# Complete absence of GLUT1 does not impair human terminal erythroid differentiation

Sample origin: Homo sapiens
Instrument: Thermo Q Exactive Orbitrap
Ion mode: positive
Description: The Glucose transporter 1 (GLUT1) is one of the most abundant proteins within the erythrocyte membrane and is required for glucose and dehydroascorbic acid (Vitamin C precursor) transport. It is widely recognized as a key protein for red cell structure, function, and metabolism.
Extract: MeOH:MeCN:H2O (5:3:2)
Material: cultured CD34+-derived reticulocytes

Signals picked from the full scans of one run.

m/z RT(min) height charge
909.7779 3.08 7.4e3 -
686.4363 3.08 6.4e3 -
667.4778 3.08 5.2e4 2
136.0618 3.08 4.7e4 -
669.9550 3.08 1.7e4 -
443.2045 3.08 6.3e3 -
521.1407 3.09 9.5e3 -
789.5244 3.09 7.3e3 -
489.4270 3.09 7.0e3 -
327.2714 3.09 6.5e3 -
732.5528 3.09 6.4e3 -
73.0473 3.09 5.9e3 -
371.1008 3.10 1.5e5 1
633.1492 3.10 1.0e5 1
645.4645 3.10 6.7e4 2
355.0695 3.10 5.7e4 1
656.2251 3.10 4.0e4 -
907.7712 3.10 3.4e4 -
601.4857 3.10 2.8e4 1
766.5712 3.10 2.3e4 -
248.0586 3.10 2.0e4 -
647.9424 3.10 1.9e4 -
764.5551 3.10 1.0e4 -
799.5436 3.10 9.8e3 1
858.5975 3.10 9.7e3 -
814.5555 3.10 9.0e3 -
844.5670 3.10 7.4e3 -
804.5855 3.10 7.4e3 -
725.5560 3.10 7.2e3 -
661.5002 3.10 6.9e3 -
429.0882 3.10 6.8e3 -
617.5108 3.10 6.7e3 -
282.0515 3.10 6.5e3 -
617.3868 3.10 6.0e3 -
736.5750 3.10 5.8e3 -
151.1311 3.10 5.6e3 -
806.5659 3.11 1.7e5 1
832.5817 3.11 1.4e5 1
223.0634 3.11 1.4e5 -
768.5871 3.11 1.3e5 1
816.5866 3.11 1.1e5 1
140.0681 3.11 1.1e5 1
503.3701 3.11 9.8e4 1
796.6176 3.11 7.8e4 1
81.0455 3.11 7.3e4 -
795.6069 3.11 7.0e4 -
756.5504 3.11 6.7e4 1
642.4805 3.11 4.6e4 -
445.1194 3.11 4.2e4 1
224.0625 3.11 2.2e4 -
593.1561 3.11 1.8e4 -
463.3777 3.11 1.7e4 -
794.5658 3.11 1.6e4 1
225.0603 3.11 1.4e4 -
742.5724 3.11 1.3e4 -
812.5441 3.11 1.3e4 -
475.2971 3.11 1.1e4 -
842.6028 3.11 1.1e4 1
955.5894 3.11 1.1e4 -
647.5578 3.11 1.0e4 -
433.2979 3.11 8.6e3 -
769.6694 3.11 8.2e3 -
487.3599 3.11 7.3e3 -
353.2840 3.11 6.9e3 -
839.6342 3.11 6.0e3 -
740.5557 3.11 5.8e3 -
773.5872 3.11 5.7e3 -
623.4517 3.12 8.2e4 2
818.6011 3.12 6.5e4 1
790.5712 3.12 6.2e4 1
809.6656 3.12 5.0e4 1
625.9292 3.12 2.9e4 2
971.5840 3.12 2.4e4 1
836.6136 3.12 1.7e4 1
788.5213 3.12 1.5e4 -
591.4956 3.12 1.3e4 1
459.3441 3.12 1.2e4 -
379.2815 3.12 1.0e4 -
401.3406 3.12 9.8e3 -
135.1169 3.12 8.9e3 -
615.4959 3.12 8.8e3 -
782.0597 3.12 8.4e3 1
427.2097 3.12 7.8e3 -
860.6124 3.12 7.5e3 -
775.6384 3.12 7.5e3 -
835.6613 3.12 7.3e3 -
147.1168 3.12 6.9e3 -
786.6532 3.12 6.7e3 -
856.5700 3.12 6.3e3 -
531.2522 3.12 6.3e3 -
815.7050 3.12 6.2e3 -
880.4730 3.12 6.1e3 -
665.5685 3.13 7.5e4 1
796.5803 3.13 1.7e4 1
492.3233 3.13 1.2e4 -
161.1324 3.13 6.5e3 -
783.5692 3.14 2.4e5 -
808.5807 3.14 1.2e5 1
641.4780 3.14 9.3e4 -
601.4388 3.14 8.0e4 2
